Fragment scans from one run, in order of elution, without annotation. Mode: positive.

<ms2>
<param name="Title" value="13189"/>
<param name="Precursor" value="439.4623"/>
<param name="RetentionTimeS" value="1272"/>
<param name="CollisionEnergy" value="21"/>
<mz_values>112.0341 133.9487 202.0656 294.9336 318.7934</mz_values>
<intensity_values>58 50 100 53 72</intensity_values>
</ms2>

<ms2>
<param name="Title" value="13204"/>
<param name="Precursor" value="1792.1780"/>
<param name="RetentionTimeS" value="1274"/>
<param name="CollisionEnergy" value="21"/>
<mz_values>164.6405 178.5630 242.5588 272.5023 319.9883 562.2905</mz_values>
<intensity_values>75 74 77 82 79 100</intensity_values>
</ms2>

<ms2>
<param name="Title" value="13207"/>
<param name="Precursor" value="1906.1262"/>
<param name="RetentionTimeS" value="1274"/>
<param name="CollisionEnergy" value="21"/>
<mz_values>154.0431 202.0887 250.8376 632.2974 633.0826 1189.2745</mz_values>
<intensity_values>60 100 60 53 53 61</intensity_values>
</ms2>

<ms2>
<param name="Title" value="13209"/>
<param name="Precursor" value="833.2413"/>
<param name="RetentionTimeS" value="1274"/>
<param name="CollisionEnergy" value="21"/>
<mz_values>120.8841 170.1903 212.8208 221.0846 299.0619 355.0697 356.0708 434.4586 787.6745 833.2405</mz_values>
<intensity_values>7 12 7 10 12 32 26 9 8 100</intensity_values>
</ms2>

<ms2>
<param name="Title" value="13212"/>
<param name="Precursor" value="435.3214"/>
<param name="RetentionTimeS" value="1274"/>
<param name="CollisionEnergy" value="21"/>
<mz_values>94.9843 202.0656 381.8411 435.3258</mz_values>
<intensity_values>28 51 31 100</intensity_values>
</ms2>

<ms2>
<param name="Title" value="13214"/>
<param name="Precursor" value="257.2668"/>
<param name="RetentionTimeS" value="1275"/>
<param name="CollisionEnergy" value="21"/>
<mz_values>160.8111 178.8432 195.0124 196.0050 257.2668</mz_values>
<intensity_values>1 1 4 1 100</intensity_values>
</ms2>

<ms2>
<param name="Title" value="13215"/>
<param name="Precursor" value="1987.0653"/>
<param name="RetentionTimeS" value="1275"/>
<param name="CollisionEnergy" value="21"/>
<mz_values>238.9518 278.0382 319.2922 696.4006 765.1310 995.4102 1578.5460</mz_values>
<intensity_values>89 77 78 87 80 89 100</intensity_values>
</ms2>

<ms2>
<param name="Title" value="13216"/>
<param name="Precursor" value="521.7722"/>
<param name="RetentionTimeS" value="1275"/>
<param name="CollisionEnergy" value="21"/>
<mz_values>57.0009 284.2265 330.8445 521.7722</mz_values>
<intensity_values>15 12 100 52</intensity_values>
</ms2>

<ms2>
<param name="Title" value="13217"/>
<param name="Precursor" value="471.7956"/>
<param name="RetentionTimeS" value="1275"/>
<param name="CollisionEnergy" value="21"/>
<mz_values>66.9148 66.9610 102.1278 133.0963 162.9868 227.0047 293.2833</mz_values>
<intensity_values>63 57 100 64 63 67 68</intensity_values>
</ms2>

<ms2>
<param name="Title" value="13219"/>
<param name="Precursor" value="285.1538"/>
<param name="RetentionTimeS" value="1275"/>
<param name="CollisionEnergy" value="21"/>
<mz_values>87.9412 116.9661 159.0134 201.0598 237.8965 241.0915 243.1066 285.1542</mz_values>
<intensity_values>9 60 52 55 8 33 91 100</intensity_values>
</ms2>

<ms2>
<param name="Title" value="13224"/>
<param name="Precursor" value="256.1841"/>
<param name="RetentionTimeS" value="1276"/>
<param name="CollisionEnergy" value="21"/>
<mz_values>125.1072 194.0092 256.1841</mz_values>
<intensity_values>1 4 100</intensity_values>
</ms2>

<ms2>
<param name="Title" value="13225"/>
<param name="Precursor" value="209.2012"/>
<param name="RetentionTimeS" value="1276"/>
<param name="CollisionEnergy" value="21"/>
<mz_values>149.0233 167.0342 209.2010</mz_values>
<intensity_values>4 1 100</intensity_values>
</ms2>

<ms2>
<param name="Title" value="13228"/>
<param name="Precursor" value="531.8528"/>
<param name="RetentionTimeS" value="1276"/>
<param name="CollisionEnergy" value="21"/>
<mz_values>62.0679 80.0935 92.8787 117.0027 142.1227 154.9435 160.1494 258.0703 341.6826 488.0396 491.4553</mz_values>
<intensity_values>25 24 28 26 100 29 26 27 27 28 28</intensity_values>
</ms2>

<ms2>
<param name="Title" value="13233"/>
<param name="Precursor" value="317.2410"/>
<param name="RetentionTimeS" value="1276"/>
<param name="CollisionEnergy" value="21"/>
<mz_values>50.9905 102.1277 244.1087</mz_values>
<intensity_values>8 100 9</intensity_values>
</ms2>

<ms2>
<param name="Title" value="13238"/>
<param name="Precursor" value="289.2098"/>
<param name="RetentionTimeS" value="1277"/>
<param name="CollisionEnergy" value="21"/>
<mz_values>82.0176 88.1121 95.0053 155.1475</mz_values>
<intensity_values>13 100 10 9</intensity_values>
</ms2>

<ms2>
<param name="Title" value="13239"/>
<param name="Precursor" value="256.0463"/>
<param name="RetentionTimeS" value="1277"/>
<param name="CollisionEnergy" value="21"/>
<mz_values>125.1074 157.0792 194.0093 256.0461</mz_values>
<intensity_values>10 8 58 100</intensity_values>
</ms2>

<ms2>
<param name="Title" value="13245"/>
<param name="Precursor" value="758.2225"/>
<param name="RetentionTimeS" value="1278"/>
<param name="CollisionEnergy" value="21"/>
<mz_values>149.0450 190.9667 239.0952 281.0516 299.0625 300.0638 341.0184 355.0703 360.0279 415.0368 416.0377 429.0885 504.1079 669.3149</mz_values>
<intensity_values>58 35 40 66 100 84 47 61 44 60 37 57 37 40</intensity_values>
</ms2>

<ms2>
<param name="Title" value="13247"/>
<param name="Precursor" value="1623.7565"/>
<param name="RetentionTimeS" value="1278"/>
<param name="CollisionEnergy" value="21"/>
<mz_values>222.0602 268.7817 270.0026 287.6012 348.0942 354.4153 430.0191 513.1462 543.2470 649.8616 1060.5983 1330.1550</mz_values>
<intensity_values>74 78 79 85 100 79 83 73 93 87 90 80</intensity_values>
</ms2>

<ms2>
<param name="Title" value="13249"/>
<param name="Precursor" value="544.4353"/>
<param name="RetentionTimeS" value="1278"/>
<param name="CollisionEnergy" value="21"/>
<mz_values>61.0851 61.8880 72.9559 111.8647 123.8443 195.9260 227.0834 357.6977 455.9837</mz_values>
<intensity_values>51 54 66 64 57 59 100 56 57</intensity_values>
</ms2>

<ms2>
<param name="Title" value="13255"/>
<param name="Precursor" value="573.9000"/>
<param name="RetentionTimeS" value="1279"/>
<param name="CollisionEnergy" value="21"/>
<mz_values>66.1601 76.3607 78.1717 84.1939 94.5134 102.3134 115.4381 123.8773</mz_values>
<intensity_values>73 85 80 96 75 91 100 84</intensity_values>
</ms2>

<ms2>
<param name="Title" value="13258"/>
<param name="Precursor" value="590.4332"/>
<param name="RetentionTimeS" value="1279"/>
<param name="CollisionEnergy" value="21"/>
<mz_values>63.0814 80.9935 102.1276 256.3230 318.3372 330.8448 590.4261</mz_values>
<intensity_values>17 15 100 15 15 41 34</intensity_values>
</ms2>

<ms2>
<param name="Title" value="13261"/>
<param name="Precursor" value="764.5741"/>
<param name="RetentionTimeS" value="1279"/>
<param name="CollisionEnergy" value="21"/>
<mz_values>102.1276 663.4525 764.5737</mz_values>
<intensity_values>100 1 39</intensity_values>
</ms2>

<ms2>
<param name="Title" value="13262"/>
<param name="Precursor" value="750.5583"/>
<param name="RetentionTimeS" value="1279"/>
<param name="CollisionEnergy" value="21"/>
<mz_values>88.1120 551.3297 663.4525 750.5580</mz_values>
<intensity_values>100 1 1 59</intensity_values>
</ms2>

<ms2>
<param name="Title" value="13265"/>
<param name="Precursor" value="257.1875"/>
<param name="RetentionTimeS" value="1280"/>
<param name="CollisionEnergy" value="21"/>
<mz_values>52.9260 93.9453 150.0246 195.0118 196.0055 212.1774 215.7555 226.0463 227.9483 229.9403 257.1875</mz_values>
<intensity_values>1 1 1 2 2 1 1 1 1 1 100</intensity_values>
</ms2>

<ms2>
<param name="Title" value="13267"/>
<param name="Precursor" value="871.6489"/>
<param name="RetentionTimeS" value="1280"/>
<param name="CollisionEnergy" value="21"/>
<mz_values>119.1175 131.8382 209.2013 218.0982 533.3708 571.3271 645.4131 755.3394 861.3404</mz_values>
<intensity_values>11 12 100 11 11 11 10 13 12</intensity_values>
</ms2>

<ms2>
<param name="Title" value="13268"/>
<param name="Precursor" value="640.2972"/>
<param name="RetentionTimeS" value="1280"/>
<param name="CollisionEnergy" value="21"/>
<mz_values>102.1277 103.1312 125.9001 286.0066 305.3584 411.3403</mz_values>
<intensity_values>100 17 11 16 11 12</intensity_values>
</ms2>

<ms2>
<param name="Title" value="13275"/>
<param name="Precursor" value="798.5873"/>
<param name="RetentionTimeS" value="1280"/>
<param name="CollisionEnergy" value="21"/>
<mz_values>94.9179 105.0013 230.1388 288.8777</mz_values>
<intensity_values>86 100 86 90</intensity_values>
</ms2>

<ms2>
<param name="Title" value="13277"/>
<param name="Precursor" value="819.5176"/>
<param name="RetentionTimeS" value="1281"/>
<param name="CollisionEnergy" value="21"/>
<mz_values>103.9851 156.1748 157.1778 203.0710 362.0796 763.5598</mz_values>
<intensity_values>50 100 53 50 42 48</intensity_values>
</ms2>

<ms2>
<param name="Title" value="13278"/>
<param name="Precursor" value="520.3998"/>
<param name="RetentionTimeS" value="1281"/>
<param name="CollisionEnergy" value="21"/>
<mz_values>102.1277 129.9853 194.2501 325.1380 512.2695</mz_values>
<intensity_values>100 84 99 93 96</intensity_values>
</ms2>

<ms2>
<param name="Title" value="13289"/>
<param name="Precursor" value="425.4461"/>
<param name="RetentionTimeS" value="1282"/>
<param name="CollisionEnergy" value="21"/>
<mz_values>63.8966 75.0431 104.0121 108.9827 121.9605 357.2872 365.7907 367.1236 379.1706 383.7989</mz_values>
<intensity_values>23 21 27 24 23 23 100 23 22 33</intensity_values>
</ms2>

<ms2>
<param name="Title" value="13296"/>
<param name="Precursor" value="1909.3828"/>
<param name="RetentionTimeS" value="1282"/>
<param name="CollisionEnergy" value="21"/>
<mz_values>157.2673 173.8397 211.1497 279.5469 369.7575 716.9520 728.4414 888.6146 969.5754 1468.3264</mz_values>
<intensity_values>88 75 79 72 86 82 84 100 86 87</intensity_values>
</ms2>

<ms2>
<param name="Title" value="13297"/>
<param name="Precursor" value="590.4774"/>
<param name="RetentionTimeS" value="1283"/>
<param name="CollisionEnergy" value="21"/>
<mz_values>92.8792 102.1276 174.9721 257.2511 330.8441 397.0134 419.0169 451.9527</mz_values>
<intensity_values>20 100 19 20 40 19 19 18</intensity_values>
</ms2>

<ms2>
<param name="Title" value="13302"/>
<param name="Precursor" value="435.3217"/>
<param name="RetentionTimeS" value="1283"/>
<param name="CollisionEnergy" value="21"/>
<mz_values>51.0226 236.9205 249.2930 435.3263</mz_values>
<intensity_values>21 24 22 100</intensity_values>
</ms2>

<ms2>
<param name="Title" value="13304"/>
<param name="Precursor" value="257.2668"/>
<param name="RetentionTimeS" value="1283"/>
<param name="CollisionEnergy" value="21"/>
<mz_values>195.0133 196.0052 206.1379 215.0757 257.2669</mz_values>
<intensity_values>3 2 1 1 100</intensity_values>
</ms2>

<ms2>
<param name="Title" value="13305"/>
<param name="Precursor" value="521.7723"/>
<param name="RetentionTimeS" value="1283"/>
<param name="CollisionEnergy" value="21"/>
<mz_values>167.0483 182.1521 231.9626 330.8445 443.7855 465.0422 471.2318 521.7726</mz_values>
<intensity_values>7 7 6 100 7 6 7 49</intensity_values>
</ms2>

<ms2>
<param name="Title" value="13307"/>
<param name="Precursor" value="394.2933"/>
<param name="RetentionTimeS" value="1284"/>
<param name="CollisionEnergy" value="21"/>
<mz_values>105.0649 209.1181 349.1025</mz_values>
<intensity_values>32 100 44</intensity_values>
</ms2>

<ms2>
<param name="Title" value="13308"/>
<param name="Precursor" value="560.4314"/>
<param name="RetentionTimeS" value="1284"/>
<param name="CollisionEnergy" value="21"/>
<mz_values>74.9549 97.8680 170.1543 192.0546 321.7988 335.0029 365.0175 375.0125 382.8983 398.7718 428.8841 453.5193 454.8128 469.3226</mz_values>
<intensity_values>32 40 100 34 36 33 30 37 31 30 31 34 38 32</intensity_values>
</ms2>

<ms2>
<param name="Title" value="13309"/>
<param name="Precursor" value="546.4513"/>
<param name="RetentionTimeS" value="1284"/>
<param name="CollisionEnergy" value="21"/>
<mz_values>60.0076 69.9761 73.0287 152.9823 156.1384 169.9271 209.7541 347.7949 363.0584 421.3397</mz_values>
<intensity_values>31 27 31 29 100 34 33 29 30 31</intensity_values>
</ms2>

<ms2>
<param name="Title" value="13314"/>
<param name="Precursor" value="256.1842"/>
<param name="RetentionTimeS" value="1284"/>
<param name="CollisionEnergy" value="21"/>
<mz_values>194.0092 256.1839</mz_values>
<intensity_values>4 100</intensity_values>
</ms2>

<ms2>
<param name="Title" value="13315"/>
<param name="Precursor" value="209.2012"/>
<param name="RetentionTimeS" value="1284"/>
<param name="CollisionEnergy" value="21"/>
<mz_values>149.0233 167.0341 209.2010</mz_values>
<intensity_values>4 1 100</intensity_values>
</ms2>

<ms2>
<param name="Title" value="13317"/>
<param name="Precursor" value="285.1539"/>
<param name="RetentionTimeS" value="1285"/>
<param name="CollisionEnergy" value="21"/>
<mz_values>68.9027 116.9663 128.1383 159.0132 199.0449 201.0601 241.0914 243.1067 285.1541</mz_values>
<intensity_values>6 32 8 44 8 43 16 69 100</intensity_values>
</ms2>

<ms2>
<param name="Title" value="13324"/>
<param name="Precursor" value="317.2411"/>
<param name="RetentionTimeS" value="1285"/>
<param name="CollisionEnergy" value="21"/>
<mz_values>56.9226 85.0029 102.1277 162.8177 211.7861 233.8904 241.2421 315.3386</mz_values>
<intensity_values>10 11 100 10 10 10 9 9</intensity_values>
</ms2>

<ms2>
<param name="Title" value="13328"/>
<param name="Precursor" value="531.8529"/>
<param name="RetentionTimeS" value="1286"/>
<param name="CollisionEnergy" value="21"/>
<mz_values>109.0639 142.1228 159.1444 174.7853 241.7485 332.2002</mz_values>
<intensity_values>26 100 27 31 31 31</intensity_values>
</ms2>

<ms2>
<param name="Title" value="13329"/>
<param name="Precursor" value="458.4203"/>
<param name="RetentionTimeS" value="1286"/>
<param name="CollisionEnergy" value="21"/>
<mz_values>88.1123 112.0449 122.8728 131.1693 256.8724 353.2236</mz_values>
<intensity_values>100 64 54 64 58 69</intensity_values>
</ms2>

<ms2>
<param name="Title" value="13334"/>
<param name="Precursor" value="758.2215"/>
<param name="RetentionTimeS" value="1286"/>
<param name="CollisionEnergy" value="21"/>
<mz_values>149.0449 221.0847 239.0951 281.0506 295.1036 299.0614 341.0170 355.0696 359.0286 415.0367 429.0895 503.1078 731.5117 758.2209</mz_values>
<intensity_values>8 6 4 21 6 26 11 15 19 17 12 10 4 100</intensity_values>
</ms2>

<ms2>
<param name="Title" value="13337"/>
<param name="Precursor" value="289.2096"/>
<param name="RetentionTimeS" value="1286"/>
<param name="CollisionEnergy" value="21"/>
<mz_values>50.2206 51.6470 53.3707 61.2054 64.7012 88.1120 103.8383 128.8217 141.4938 196.1491 197.1624</mz_values>
<intensity_values>10 10 11 10 11 100 10 10 10 11 10</intensity_values>
</ms2>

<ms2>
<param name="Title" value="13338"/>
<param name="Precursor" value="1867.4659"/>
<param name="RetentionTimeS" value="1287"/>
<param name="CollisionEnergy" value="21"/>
<mz_values>164.9538 173.9487 272.6640 459.2787 555.3310 1005.4835 1185.5354</mz_values>
<intensity_values>97 83 91 94 83 96 100</intensity_values>
</ms2>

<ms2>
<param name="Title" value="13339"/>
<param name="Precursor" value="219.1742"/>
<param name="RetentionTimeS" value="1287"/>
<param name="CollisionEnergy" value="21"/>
<mz_values>61.0374 72.9919 81.8701 82.9209 180.1565 184.0750 219.1742</mz_values>
<intensity_values>2 2 2 2 2 2 100</intensity_values>
</ms2>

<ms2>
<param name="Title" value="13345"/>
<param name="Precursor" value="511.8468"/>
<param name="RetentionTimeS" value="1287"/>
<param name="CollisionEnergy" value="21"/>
<mz_values>55.9825 77.9468 87.0969 89.0597 133.0856 145.8248 192.7923 295.3057 327.2008 361.7930 371.1606 406.7917 469.2064 469.7998</mz_values>
<intensity_values>52 48 58 71 100 48 53 57 50 62 55 65 55 76</intensity_values>
</ms2>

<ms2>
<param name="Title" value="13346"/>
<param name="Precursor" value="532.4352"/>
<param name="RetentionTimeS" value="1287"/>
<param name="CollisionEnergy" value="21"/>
<mz_values>58.0301 142.1227 221.9530 237.9677 268.8972 446.8346 469.8357</mz_values>
<intensity_values>23 100 24 24 24 26 26</intensity_values>
</ms2>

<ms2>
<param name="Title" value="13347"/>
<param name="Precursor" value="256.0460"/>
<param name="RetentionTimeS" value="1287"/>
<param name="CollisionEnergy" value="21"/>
<mz_values>125.1073 194.0093 256.0461</mz_values>
<intensity_values>9 70 100</intensity_values>
</ms2>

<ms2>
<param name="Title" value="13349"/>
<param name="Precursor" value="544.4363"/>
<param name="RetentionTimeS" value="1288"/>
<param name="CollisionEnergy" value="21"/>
<mz_values>83.0842 85.9392 92.0455 98.9258 109.0505 173.0950 184.8894 227.0828 330.3273</mz_values>
<intensity_values>59 54 63 63 65 56 57 100 61</intensity_values>
</ms2>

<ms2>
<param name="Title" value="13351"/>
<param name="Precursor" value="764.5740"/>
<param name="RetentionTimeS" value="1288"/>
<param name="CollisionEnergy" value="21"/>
<mz_values>102.1276 663.4535 764.5737</mz_values>
<intensity_values>100 1 38</intensity_values>
</ms2>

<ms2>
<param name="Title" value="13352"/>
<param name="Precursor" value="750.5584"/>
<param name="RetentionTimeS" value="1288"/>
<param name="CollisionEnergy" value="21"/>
<mz_values>88.1120 551.3256 607.3885 663.4528 750.5579</mz_values>
<intensity_values>100 1 1 1 59</intensity_values>
</ms2>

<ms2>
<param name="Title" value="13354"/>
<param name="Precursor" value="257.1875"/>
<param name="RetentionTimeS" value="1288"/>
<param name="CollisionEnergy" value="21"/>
<mz_values>189.1478 194.0089 195.0128 196.0055 257.1875</mz_values>
<intensity_values>1 1 3 1 100</intensity_values>
</ms2>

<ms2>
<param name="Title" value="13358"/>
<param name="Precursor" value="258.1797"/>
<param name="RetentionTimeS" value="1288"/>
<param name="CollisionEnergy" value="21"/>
<mz_values>51.9534 59.0249 102.1255 108.9993 196.0043 258.1788</mz_values>
<intensity_values>3 3 3 3 8 100</intensity_values>
</ms2>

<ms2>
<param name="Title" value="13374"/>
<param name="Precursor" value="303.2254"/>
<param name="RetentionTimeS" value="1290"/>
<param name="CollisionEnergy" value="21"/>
<mz_values>57.4166 71.7694 80.7312 86.3024 88.1122 96.5295 102.1277 111.7604 130.7800 173.1333</mz_values>
<intensity_values>7 6 7 7 12 7 100 8 8 7</intensity_values>
</ms2>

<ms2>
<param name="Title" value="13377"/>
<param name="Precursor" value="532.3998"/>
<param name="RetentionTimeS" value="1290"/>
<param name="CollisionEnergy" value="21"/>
<mz_values>116.0031 142.1227 152.1981 255.2540 321.8685</mz_values>
<intensity_values>28 100 24 27 27</intensity_values>
</ms2>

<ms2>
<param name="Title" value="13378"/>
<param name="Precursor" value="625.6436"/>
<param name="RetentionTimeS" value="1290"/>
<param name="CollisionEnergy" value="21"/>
<mz_values>84.0949 88.1120 219.2424 311.1913 513.2567 569.3203 570.6083 625.6400</mz_values>
<intensity_values>11 100 11 11 26 21 14 44</intensity_values>
</ms2>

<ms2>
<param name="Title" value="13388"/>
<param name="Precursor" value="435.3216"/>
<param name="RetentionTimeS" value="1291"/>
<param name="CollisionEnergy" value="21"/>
<mz_values>86.0684 124.9078 342.8906 352.2516 360.2914</mz_values>
<intensity_values>78 87 87 100 89</intensity_values>
</ms2>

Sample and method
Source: Homo sapiens; human cytomegalovirus
Acquired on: Thermo Orbitrap Exploris 240
Study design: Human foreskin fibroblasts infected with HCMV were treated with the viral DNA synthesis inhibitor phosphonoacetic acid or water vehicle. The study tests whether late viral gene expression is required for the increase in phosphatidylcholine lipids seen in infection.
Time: 72 hours post infection
Material: cultured primary fibroblast cells
Method: positive mode, reversed phase C18
Strain: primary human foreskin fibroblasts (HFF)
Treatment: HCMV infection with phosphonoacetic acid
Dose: 100 ug/mL
Dataset: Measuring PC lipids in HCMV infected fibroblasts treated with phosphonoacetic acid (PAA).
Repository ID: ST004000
